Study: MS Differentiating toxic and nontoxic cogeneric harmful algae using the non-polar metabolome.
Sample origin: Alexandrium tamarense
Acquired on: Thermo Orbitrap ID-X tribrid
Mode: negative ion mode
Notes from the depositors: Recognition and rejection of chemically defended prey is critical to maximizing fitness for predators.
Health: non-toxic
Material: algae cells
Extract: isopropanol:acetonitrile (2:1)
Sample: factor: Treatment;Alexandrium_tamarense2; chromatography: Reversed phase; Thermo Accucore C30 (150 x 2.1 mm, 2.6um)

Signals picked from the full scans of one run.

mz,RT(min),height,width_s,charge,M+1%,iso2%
587.307,0.95,3.7e5,10,-,-,-
483.224,0.95,3.3e5,11,-,-,-
159.975,0.95,2.9e5,38,-,-,-
400.242,0.95,2.2e5,15,-,-,-
709.359,0.95,2.1e5,4,-,-,-
295.155,0.95,2.1e5,5,-,-,-
423.185,0.95,2.1e5,8,-,-,-
589.322,0.95,2.0e5,10,-,-,-
505.258,0.95,1.8e5,10,-,-,-
687.359,0.95,1.8e5,13,-,-,-
547.269,0.95,1.7e5,5,-,-,-
385.223,0.96,9.9e5,14,1,24,-
429.250,0.96,7.6e5,14,-,-,-
397.223,0.96,7.3e5,14,-,-,-
513.272,0.96,5.1e5,13,-,-,-
329.197,0.96,4.4e5,14,-,-,-
387.185,0.96,3.6e5,5,-,-,-
481.245,0.96,2.5e5,7,-,-,-
167.002,0.96,2.2e5,11,-,-,-
673.380,0.96,1.8e5,14,-,-,-
387.239,0.97,3.4e5,13,-,-,-
659.365,0.97,1.6e5,12,-,-,-
399.239,0.98,9.9e5,16,-,-,-
571.312,0.98,4.3e5,17,-,-,-
501.308,0.98,3.0e5,15,-,-,-
613.322,0.98,2.7e5,19,-,-,-
627.338,0.98,2.6e5,8,-,-,-
345.228,0.98,2.2e5,11,-,-,-
625.322,0.98,2.0e5,14,-,-,-
657.385,0.98,1.8e5,24,-,-,-
705.328,0.98,1.7e5,12,-,-,-
357.228,0.99,1.1e6,13,1,23,-
411.239,0.99,7.1e5,20,1,26,-
589.334,0.99,6.1e5,4,-,-,-
213.056,0.99,5.8e5,6,-,-,-
367.212,0.99,5.2e5,15,-,-,-
381.228,0.99,4.8e5,15,-,-,-
395.244,0.99,4.5e5,16,-,-,-
529.303,0.99,4.5e5,18,-,-,-
249.153,0.99,3.2e5,5,-,-,-
583.312,0.99,3.1e5,15,-,-,-
559.312,0.99,3.0e5,14,-,-,-
363.194,0.99,2.8e5,10,-,-,-
776.499,0.99,2.4e5,3,-,-,-
655.336,0.99,2.3e5,6,-,-,-
428.237,0.99,2.3e5,19,-,-,-
435.242,0.99,2.2e5,4,-,-,-
235.134,0.99,2.0e5,6,-,-,-
430.253,0.99,1.8e5,14,-,-,-
305.176,0.99,1.8e5,9,-,-,-
528.291,0.99,1.8e5,6,-,-,-
685.426,0.99,5.9e5,13,-,-,-
543.319,0.99,3.4e5,22,1,38,-
585.328,0.99,2.9e5,20,-,-,-
426.258,0.99,2.0e5,12,-,-,-
445.281,0.99,1.9e5,13,-,-,-
567.280,0.99,1.8e5,14,-,-,-
641.317,0.99,1.7e5,7,-,-,-
243.161,1.00,8.1e5,11,-,-,-
373.223,1.00,7.9e5,12,-,-,-
1093.763,1.00,4.7e5,5,1,65,-
483.261,1.00,4.4e5,14,-,-,-
487.292,1.00,4.3e5,18,-,-,-
401.254,1.00,4.2e5,19,-,-,-
213.150,1.00,3.7e5,7,-,-,-
672.269,1.00,3.4e5,6,-,-,-
384.247,1.00,2.9e5,18,-,-,-
657.349,1.00,2.7e5,13,-,-,-
437.255,1.00,2.7e5,20,-,-,-
423.239,1.00,2.5e5,13,-,-,-
617.317,1.00,2.4e5,15,-,-,-
684.327,1.00,2.3e5,5,-,-,-
451.271,1.00,2.2e5,18,-,-,-
641.354,1.00,2.2e5,11,-,-,-
451.234,1.00,2.1e5,9,-,-,-
632.365,1.00,2.1e5,9,-,-,-
344.216,1.00,2.0e5,9,-,-,-
655.370,1.00,2.0e5,14,-,-,-
622.359,1.00,1.9e5,11,-,-,-
1101.708,1.00,1.9e5,9,1,92,-
603.338,1.00,1.8e5,6,-,-,-
502.275,1.00,1.7e5,7,-,-,-
393.228,1.00,1.7e5,12,-,-,-
523.292,1.00,1.6e5,17,-,-,-
443.265,1.01,7.2e5,17,-,-,-
485.276,1.01,6.8e5,15,-,-,-
191.108,1.01,4.5e5,7,-,-,-
555.317,1.01,4.1e5,17,-,-,-
747.469,1.01,3.9e5,12,-,-,-
467.266,1.01,3.5e5,16,-,-,-
783.446,1.01,3.3e5,10,1,45,-
431.265,1.01,2.5e5,12,-,-,-
723.400,1.01,2.2e5,3,-,-,-
1127.723,1.01,2.1e5,4,-,-,-
643.370,1.01,2.1e5,18,-,-,-
456.269,1.01,2.0e5,12,-,-,-
655.337,1.01,1.9e5,2,-,-,-
465.250,1.01,1.9e5,7,-,-,-
590.337,1.01,1.7e5,4,-,-,-
303.160,1.01,1.6e5,8,-,-,-
